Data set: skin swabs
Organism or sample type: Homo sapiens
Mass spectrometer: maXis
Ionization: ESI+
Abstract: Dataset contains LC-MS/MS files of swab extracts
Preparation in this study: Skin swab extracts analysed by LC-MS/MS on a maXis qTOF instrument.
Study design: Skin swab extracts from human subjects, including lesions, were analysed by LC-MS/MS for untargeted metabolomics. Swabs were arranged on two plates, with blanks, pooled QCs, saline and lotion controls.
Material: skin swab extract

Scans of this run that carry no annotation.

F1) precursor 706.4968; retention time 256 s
# Tall (above 25% of base peak)
147.099,369.159,487.258,599.961,703.377,706.495
# Medium (5-25%)
89.060,98.060,133.085,139.049,171.151,233.144,370.229,373.714,375.222,453.934,651.336,689.378,689.487,689.641,690.511,700.441

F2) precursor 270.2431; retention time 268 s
# Tall (above 25% of base peak)
270.244
# Medium (5-25%)
105.074,123.119,159.111,209.129,224.910,233.196,235.144,251.166,251.198

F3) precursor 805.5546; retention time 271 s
# Tall (above 25% of base peak)
226.215,403.281
# Medium (5-25%)
227.222,404.290
# Short (below 5%)
89.056,177.117,221.155,222.150,226.268,270.241,287.273,289.082,341.104,355.200,400.213,405.303,423.215,441.218,655.831,738.710,801.675,804.038

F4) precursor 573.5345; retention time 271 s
# Tall (above 25% of base peak)
133.085,177.112,193.051,226.218,287.266,367.256
# Medium (5-25%)
89.062,194.053,198.093,221.140,237.071,238.074,247.181,251.184,270.245,276.166,288.275,302.055,327.155,342.178,349.180,371.223

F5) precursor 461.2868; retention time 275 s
# Tall (above 25% of base peak)
270.242
# Medium (5-25%)
91.079,110.037,138.099,191.127,193.050,203.128,209.140,224.909,226.214,228.116,268.223,271.247,328.244,329.257,335.220,340.259,346.116,355.075,357.243,389.226,461.281

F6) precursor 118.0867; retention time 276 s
# Tall (above 25% of base peak)
118.085
# Medium (5-25%)
96.514,101.024

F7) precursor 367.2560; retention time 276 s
# Tall (above 25% of base peak)
167.106,187.079,195.096,209.085,210.095,231.082,241.253,254.204,257.187,265.113,275.222,284.123,285.219,291.127,299.196,307.274,308.285,331.183,333.207,335.211,350.210,365.282

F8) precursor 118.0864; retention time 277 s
# Tall (above 25% of base peak)
118.085
# Medium (5-25%)
96.515,98.510
# Short (below 5%)
106.035

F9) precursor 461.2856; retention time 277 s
# Tall (above 25% of base peak)
270.244,271.248
# Medium (5-25%)
133.084,221.142,225.057,226.216,226.242,240.227,256.116,275.099,315.182,317.131,328.248,329.256,343.292,357.240,365.277,368.197,397.320,419.918,437.169,461.283

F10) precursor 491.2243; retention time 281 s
# Tall (above 25% of base peak)
89.062,177.110,187.102,193.083,456.188,491.228
# Medium (5-25%)
80.053,142.935,217.078,221.140,233.182,272.842,283.175,331.220,341.066,352.878,393.017,412.342,435.332,439.050,471.246,475.175

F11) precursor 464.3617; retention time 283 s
# Tall (above 25% of base peak)
119.095,164.083,193.135,240.001,242.239,270.245,271.246,426.091,440.831,464.357
# Medium (5-25%)
227.209,250.163,323.282,345.202,407.260,419.224,420.297,420.330

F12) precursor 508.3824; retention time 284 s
# Tall (above 25% of base peak)
508.386
# Medium (5-25%)
89.058,118.086,133.083,155.111,174.062,206.060,217.104,254.215,256.063,268.238,270.246,278.160,340.214,341.869,371.301,394.194,403.241,479.238,490.227,500.358,502.823

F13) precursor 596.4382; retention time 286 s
# Tall (above 25% of base peak)
596.435
# Medium (5-25%)
89.059,124.080,133.084,177.108,193.048,237.075
# Short (below 5%)
112.065,149.021,175.077,228.115,255.803,270.236,325.127,362.102,369.155,383.268,393.225,428.261,481.555,580.411,593.360

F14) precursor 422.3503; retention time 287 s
# Tall (above 25% of base peak)
286.269,422.344
# Medium (5-25%)
133.085,176.127,205.134,206.135,210.051,243.142,252.140,271.189,287.108,287.272,307.136,313.207,330.287,342.306,343.064,360.215,388.248,395.104,403.365,405.356

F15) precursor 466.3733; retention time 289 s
# Tall (above 25% of base peak)
466.378
# Medium (5-25%)
131.058,148.099,183.174,228.212,256.260,286.282,286.307,287.274,300.302,374.328,375.321,405.141,406.302,407.104,443.234,446.170,448.308,463.304
# Short (below 5%)
293.151,333.165,464.406

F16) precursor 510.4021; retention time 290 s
# Tall (above 25% of base peak)
510.401
# Medium (5-25%)
330.303
# Short (below 5%)
133.078,169.120,176.138,190.128,192.138,206.063,220.163,262.163,264.184,286.277,287.239,290.279,309.207,342.135,342.221,344.344,374.259,374.322,418.356,492.407

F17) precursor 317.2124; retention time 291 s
# Tall (above 25% of base peak)
125.096,153.091,176.119,197.137,211.146,213.165,215.145,250.262,253.194,253.210,271.211,280.271,281.271,298.267
# Medium (5-25%)
173.088,248.234,254.204,258.170,261.163,273.226,278.233,299.162

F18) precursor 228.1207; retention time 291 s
# Tall (above 25% of base peak)
228.117
# Medium (5-25%)
131.964,226.211

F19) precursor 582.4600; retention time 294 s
# Tall (above 25% of base peak)
177.112,193.050,256.257,344.311
# Medium (5-25%)
87.041,89.060,124.080,131.088,133.082,149.021,221.135,240.264,300.315,330.169,413.723,432.392,476.383,476.407,520.271,539.948,542.218,564.431

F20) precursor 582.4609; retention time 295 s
# Tall (above 25% of base peak)
582.456
# Medium (5-25%)
133.087,177.112,388.341,432.368
# Short (below 5%)
89.058,133.141,134.092,168.111,193.047,198.091,228.117,240.269,256.259,264.182,300.292,344.307,388.292,389.357,433.363,568.242,574.721

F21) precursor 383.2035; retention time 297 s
# Tall (above 25% of base peak)
113.041,120.107,230.158,282.063,291.201,297.250,301.213,339.331,347.426,348.260,381.185
# Medium (5-25%)
299.834

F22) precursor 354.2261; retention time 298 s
# Tall (above 25% of base peak)
95.085,177.122,198.966,202.151,233.912,261.150,289.222,298.079,301.220,311.126,311.309,312.131,312.187,313.116,319.236,336.231
# Medium (5-25%)
273.218,287.146

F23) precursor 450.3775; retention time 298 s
# Tall (above 25% of base peak)
212.237,450.382
# Medium (5-25%)
101.060,117.956,135.084,161.117,165.096,171.148,181.086,225.095,244.999,248.178,254.251,256.262,287.123,374.274,397.155,416.108,432.228,433.282,446.207,448.358

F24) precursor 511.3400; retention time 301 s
# Tall (above 25% of base peak)
89.058,109.096,124.073,133.079,143.109,171.134,209.097,221.174,237.078,262.142,263.201,266.194,288.255,411.133,431.326,449.245,453.352,467.162,474.335,483.339,493.240,509.320

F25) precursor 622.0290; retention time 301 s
# Tall (above 25% of base peak)
622.032
# Medium (5-25%)
88.022,89.061,90.065,133.086,145.061,168.113,175.036,180.092,205.054,206.057,228.932,255.778,272.084,285.121,331.957,341.154,350.667,415.982,540.021,619.278,620.271

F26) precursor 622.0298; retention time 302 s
# Tall (above 25% of base peak)
622.031
# Medium (5-25%)
87.045,133.085,149.021,177.126,206.066,237.070,290.930,302.692,309.699,329.966,333.950,479.022,504.339,540.015,558.019,620.396
# Short (below 5%)
167.112,223.932,239.153,410.964,619.286

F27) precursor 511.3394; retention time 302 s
# Tall (above 25% of base peak)
89.060,133.083,161.116,171.138,199.131,227.135,298.019,302.301,307.189,327.204,330.009,353.220,381.238,426.171,431.314,432.127,463.294,492.357,508.367
# Medium (5-25%)
229.242,230.244,233.072

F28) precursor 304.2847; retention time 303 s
# Tall (above 25% of base peak)
304.288
# Medium (5-25%)
123.119,212.850,221.860,242.992,256.263,257.267
# Short (below 5%)
122.081,125.134,282.053

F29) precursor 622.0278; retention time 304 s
# Tall (above 25% of base peak)
622.028
# Medium (5-25%)
133.088,177.110,193.050,357.210,619.266
# Short (below 5%)
117.055,206.054,220.096,224.086,227.959,229.929,290.939,332.235,342.056,355.201,385.099,391.986,397.252,474.345,477.994,539.995

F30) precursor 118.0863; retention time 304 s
# Tall (above 25% of base peak)
118.086
# Medium (5-25%)
118.108,118.126
